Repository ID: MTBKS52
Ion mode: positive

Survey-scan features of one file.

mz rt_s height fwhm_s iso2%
539.198 813 9.2e1 16 -
505.263 814 8.2e1 10 -
524.377 828 2.2e2 5 -
184.991 836 7.5e1 17 -
600.422 840 1.8e2 3 -
615.414 840 8.7e1 6 -
616.418 840 7.5e1 4 -
599.419 840 1.2e2 5 -
633.421 840 9.3e1 4 -
263.242 844 9.7e1 5 -
337.278 845 8.3e1 3 -
263.245 845 9.4e1 4 -
352.332 847 7.8e1 4 -
279.230 849 1.1e3 3 -
335.156 849 5.0e2 4 -
280.241 849 2.6e2 5 -
337.155 849 2.0e2 5 20
333.156 849 1.7e2 4 -
261.228 849 9.5e1 5 -
610.376 849 9.2e1 3 -
531.410 853 7.2e2 7 10
733.458 853 5.4e2 7 14
711.476 853 5.0e2 6 -
549.422 853 3.4e2 7 12
728.502 853 2.2e2 6 16
497.317 853 2.0e2 4 9
384.198 853 1.8e2 7 -
756.531 853 1.6e2 3 -
742.520 853 1.2e2 4 -
335.265 853 1.2e2 5 -
739.434 853 1.0e2 4 -
385.199 854 8.7e1 7 -
271.096 854 9.2e1 8 -
245.233 857 1.1e2 5 -
893.476 857 8.9e1 5 -
625.334 857 8.3e1 8 -
263.242 858 2.8e2 4 -
337.279 858 1.9e2 4 -
355.290 858 1.9e2 4 -
383.258 858 9.1e1 5 -
600.420 858 2.9e3 3 15
599.416 858 4.9e2 4 -
617.426 858 4.2e2 5 11
583.418 858 3.2e2 4 -
615.413 858 1.7e2 6 -
581.405 858 1.4e2 4 -
634.426 858 1.4e2 7 -
565.413 858 1.1e2 4 -
583.424 859 3.2e2 4 -
672.434 859 1.3e2 5 -
633.422 859 3.3e2 6 17
616.420 859 2.3e2 7 -
505.263 861 1.8e2 8 -
311.264 863 3.3e2 22 -
539.198 864 2.6e2 24 -
483.278 864 1.2e2 23 -
270.100 864 2.0e2 19 -
511.233 865 7.9e1 15 -
467.281 865 7.6e1 4 -
271.099 866 9.8e1 15 -
1021.470 866 9.3e1 15 -
465.264 866 1.1e3 22 -
447.253 866 1.0e3 22 -
312.267 866 8.7e1 17 -
290.614 866 8.4e1 19 -
965.547 867 2.1e2 15 27
537.197 867 1.0e2 21 -
541.195 868 1.2e2 20 -
540.202 868 8.5e1 13 -
505.260 869 2.3e2 22 -
763.468 872 2.2e2 8 17
541.204 872 1.1e2 15 -
758.514 873 1.5e2 8 22
705.467 873 7.9e1 6 -
256.268 879 3.2e2 5 -
637.312 880 4.7e2 3 -
497.316 880 1.1e2 6 -
654.343 880 1.0e2 4 -
617.425 881 1.1e2 4 -
731.442 881 5.0e2 6 13
529.394 881 4.6e2 5 9
726.487 881 3.2e2 6 -
600.422 881 9.2e1 5 -
737.397 881 7.9e1 6 -
547.406 882 8.3e1 5 -
383.190 883 1.0e2 6 -
673.438 886 1.1e2 8 -
313.279 889 2.6e2 30 -
282.284 892 2.6e2 4 -
507.276 892 8.2e1 27 -
541.206 892 7.9e1 4 -
600.419 894 7.7e1 4 -
182.970 898 7.4e1 7 -
337.171 900 4.2e2 5 42
335.174 900 1.4e2 5 -
263.244 900 9.5e1 3 -
621.279 904 1.1e2 5 -
141.988 905 9.0e1 4 -
143.965 907 1.1e2 59 -
139.992 908 2.2e2 54 -
243.890 909 7.5e1 35 -
140.999 910 9.0e1 21 -
112.521 910 8.9e1 48 -
186.986 910 8.0e1 4 -
100.510 911 2.1e2 47 -
110.021 912 9.7e1 60 -
112.018 913 4.5e2 55 -
184.991 913 1.3e2 36 -
141.989 913 9.3e1 17 -
111.017 914 8.4e2 62 -
591.267 914 3.7e2 4 -
182.973 914 1.1e2 18 -
824.561 915 9.2e1 7 -
589.253 915 3.1e2 4 -
829.515 915 1.3e2 9 -
141.000 916 7.6e1 8 -
111.524 916 1.6e2 48 -
113.019 917 9.8e1 48 -
186.983 918 7.4e1 19 -
593.278 919 2.9e3 4 9
592.274 919 2.7e2 4 -
829.530 921 8.3e1 3 -
828.548 921 8.2e1 4 -
334.315 925 9.8e1 4 -
184.991 927 1.1e2 36 -
729.430 930 7.5e1 3 -
441.327 931 1.8e2 4 9
423.318 931 8.4e1 4 -
593.282 935 3.4e2 3 11
141.964 935 1.3e2 40 -
182.975 935 1.0e2 11 -
600.423 936 3.6e2 5 -
599.415 936 2.1e2 6 -
617.427 937 2.5e2 4 -
339.352 937 8.1e1 12 -
633.426 937 7.9e1 5 -
616.420 937 7.6e1 6 -
338.347 941 3.3e2 9 -
406.334 941 1.6e2 9 -
571.399 941 1.2e2 5 -
182.974 945 9.2e1 11 -
937.596 947 1.1e2 11 -
975.574 947 9.6e1 4 31
395.225 948 3.4e2 4 -
607.437 948 1.8e2 4 -
293.252 948 1.3e2 4 -
393.225 948 1.2e2 5 -
352.199 948 1.0e2 5 71
397.216 948 2.0e2 4 -
592.588 953 7.6e1 24 -
599.414 953 7.5e1 6 -
380.213 954 8.3e1 5 -
813.520 957 4.0e2 7 -
808.566 957 7.4e1 9 21
611.474 957 1.2e2 7 -
773.529 957 1.0e2 8 25
285.304 958 2.1e2 3 -
141.963 959 1.1e2 38 -
600.420 960 4.1e2 3 -
617.428 960 2.1e2 4 14
599.417 960 2.4e2 4 -
665.396 961 1.4e2 4 -
620.618 961 7.8e1 28 -
367.288 962 6.1e2 3 -
293.289 962 1.8e2 5 -
349.281 962 1.4e2 4 -
389.271 962 8.2e1 2 -
310.294 962 2.0e3 2 -
311.316 962 8.9e2 4 -
619.618 962 9.4e1 4 -
566.570 964 7.5e1 33 -
811.503 966 1.6e2 6 -
599.418 971 1.2e2 5 -
336.326 972 1.2e3 4 -
337.334 972 3.2e2 4 -
319.302 972 3.2e2 4 -
600.425 972 1.3e2 5 27
338.344 972 1.1e2 6 -
319.306 972 2.8e2 5 -
607.299 979 3.5e2 3 -
606.288 979 1.5e2 3 -
881.631 982 1.2e2 4 23
837.600 984 1.8e2 4 -
832.641 985 9.3e1 5 -
793.577 986 1.9e2 4 17
788.620 986 1.2e2 4 17
144.987 987 8.8e1 58 -
749.549 988 1.8e2 4 20
744.593 988 1.5e2 4 -
813.520 989 3.6e2 4 17
809.561 989 7.7e1 5 -
700.568 990 1.9e2 4 16
705.521 990 1.7e2 4 -
610.190 991 4.1e2 9 49
624.209 992 1.8e2 9 -
656.541 992 1.7e2 4 -
661.489 992 1.5e2 5 -
324.331 992 1.4e2 5 -
101.073 992 1.4e2 82 -
626.209 993 8.0e1 9 -
612.512 993 1.5e2 3 -
617.466 993 1.5e2 3 -
625.206 994 1.1e2 8 -
573.439 995 1.5e2 4 -
568.487 995 1.2e2 4 -
529.419 997 1.2e2 5 -
485.387 997 1.2e2 3 -
441.359 998 7.9e1 3 -
429.251 1000 8.9e1 4 -
413.267 1000 1.2e3 4 -
391.286 1000 7.9e2 3 -
414.276 1000 3.5e2 4 -
803.550 1000 3.5e2 3 16
149.026 1000 2.7e2 3 -
279.167 1000 1.2e2 3 -
167.038 1000 9.1e1 3 -
393.301 1002 2.9e2 4 -
371.317 1002 8.5e1 4 -
536.167 1011 1.3e3 5 38
541.127 1011 2.7e2 6 34
550.188 1011 2.0e2 5 42
557.102 1011 1.1e2 4 -
519.143 1011 7.6e1 6 -
952.608 1018 1.6e2 4 -
957.567 1018 3.7e2 3 -
675.679 1020 4.0e3 3 10
321.316 1020 6.7e2 4 -
303.308 1020 9.9e1 4 -
407.340 1020 8.1e1 4 -
339.333 1021 2.3e3 3 -
338.777 1021 1.7e3 3 -
338.876 1021 1.5e3 3 -
338.619 1021 5.4e2 4 -
406.331 1021 3.2e2 4 -
340.361 1021 2.5e2 6 -
228.199 1021 1.8e2 5 -
1275.939 1021 1.7e2 4 -
250.180 1021 1.3e2 5 -
266.177 1021 1.0e2 3 -
360.332 1021 8.4e1 3 -
613.491 1021 3.3e2 8 -
1896.169 1021 1.6e2 5 62
1891.213 1021 7.5e1 4 64
312.329 1022 4.0e2 3 -
976.557 1022 1.2e2 11 -
313.337 1022 1.1e2 3 -
954.621 1022 1.3e3 9 19
968.637 1022 2.0e2 9 25
959.578 1023 3.5e3 9 15
893.495 1023 2.6e2 10 -
975.558 1023 2.1e2 11 -
1027.571 1023 8.9e1 8 -
888.529 1023 8.7e1 5 -
933.526 1024 4.1e2 9 22
853.464 1024 2.2e2 11 -
894.498 1025 1.3e2 11 -
928.569 1025 1.3e2 10 -
608.618 1028 7.4e1 20 -
750.529 1029 5.4e2 7 17
764.538 1030 5.0e2 6 14
763.523 1030 4.5e2 7 -
694.502 1030 4.5e2 6 14
663.460 1030 3.8e2 4 13
765.540 1030 2.3e2 7 -
680.486 1030 9.9e1 8 -
708.517 1030 5.2e2 7 14
685.440 1030 5.2e2 7 -
747.535 1030 9.6e1 7 -
783.498 1031 1.2e2 4 -
954.637 1040 9.0e1 6 -
594.599 1041 7.6e1 27 -
338.349 1043 1.1e2 10 -
620.614 1044 8.0e1 32 -
865.516 1046 1.5e2 5 -
797.518 1047 7.7e3 4 10
792.568 1047 4.2e3 4 13
1572.058 1047 1.5e3 3 43
806.583 1047 1.4e3 3 16
613.486 1047 1.1e3 4 11
820.601 1047 4.6e2 3 18
686.456 1047 1.1e2 5 -
818.588 1047 9.6e1 4 -
765.453 1047 9.3e1 6 -
771.469 1047 9.8e2 4 14
731.440 1047 7.5e2 4 -
691.409 1047 5.8e2 4 13
766.512 1047 3.0e2 4 19
862.611 1047 2.8e2 4 -
1567.110 1047 1.7e2 3 59
780.530 1047 1.5e2 3 -
833.480 1047 1.5e2 5 -
788.476 1047 1.3e2 2 -
859.617 1047 1.3e2 3 -
843.531 1047 1.3e2 3 -
787.447 1047 1.1e2 5 -
747.420 1047 9.2e1 4 -
740.501 1047 9.0e1 3 -
776.532 1047 8.1e1 3 -
813.499 1048 5.7e2 5 22
753.410 1048 2.8e2 5 -
726.474 1048 1.9e2 4 -
707.396 1048 9.6e1 5 -
725.414 1048 9.2e1 6 -
749.453 1048 7.7e1 3 -
580.584 1049 7.7e1 17 -
661.482 1050 7.6e1 4 -
959.582 1050 9.9e1 20 -
961.589 1050 8.6e1 9 -
620.620 1052 7.5e1 12 -
467.105 1057 3.4e2 3 -
226.958 1058 8.0e1 10 -
144.983 1068 4.5e2 15 -
146.984 1068 2.6e2 15 -
103.959 1068 1.9e2 7 -
527.852 1068 2.7e2 5 -
490.819 1069 1.1e3 2 4
486.825 1069 7.6e2 3 47
449.795 1069 7.1e2 2 -
453.791 1069 4.6e2 2 -
527.857 1069 3.4e2 4 -
445.805 1069 2.7e2 3 59
467.809 1069 2.4e2 2 -
458.834 1069 1.7e2 2 -
484.831 1069 1.4e2 4 -
106.089 1069 1.2e2 2 -
151.954 1069 2.6e2 2 -
303.886 1069 2.0e2 3 -
300.899 1069 1.6e2 4 -
271.891 1069 9.6e1 3 -
102.510 1069 9.6e1 2 -
306.893 1069 8.2e1 2 -
121.963 1069 7.8e1 2 -
223.993 1070 1.6e2 5 -
270.893 1070 1.2e2 4 -
241.887 1071 4.6e2 6 26
282.914 1071 1.1e2 7 -
165.987 1071 8.4e1 5 -
274.866 1071 7.8e1 5 -
154.986 1072 1.5e2 4 -
213.894 1073 7.8e1 5 -
172.963 1074 1.4e2 3 -
131.935 1074 1.2e2 4 -
158.963 1076 4.8e2 19 -
130.969 1077 2.6e2 20 -
110.020 1077 2.2e2 18 -
182.987 1077 2.0e2 16 -
147.972 1078 7.8e1 13 -
128.955 1078 1.9e2 21 -
154.993 1079 1.8e2 18 -
111.982 1080 1.2e2 16 -
287.892 1080 1.1e2 4 -
408.794 1080 8.4e1 18 -
258.891 1081 1.9e2 21 -
113.963 1084 6.2e2 29 -
141.959 1084 6.0e2 50 -
111.974 1085 8.7e1 13 -
287.896 1085 1.2e2 8 -
246.868 1086 1.8e2 20 -
363.796 1087 7.9e1 15 -
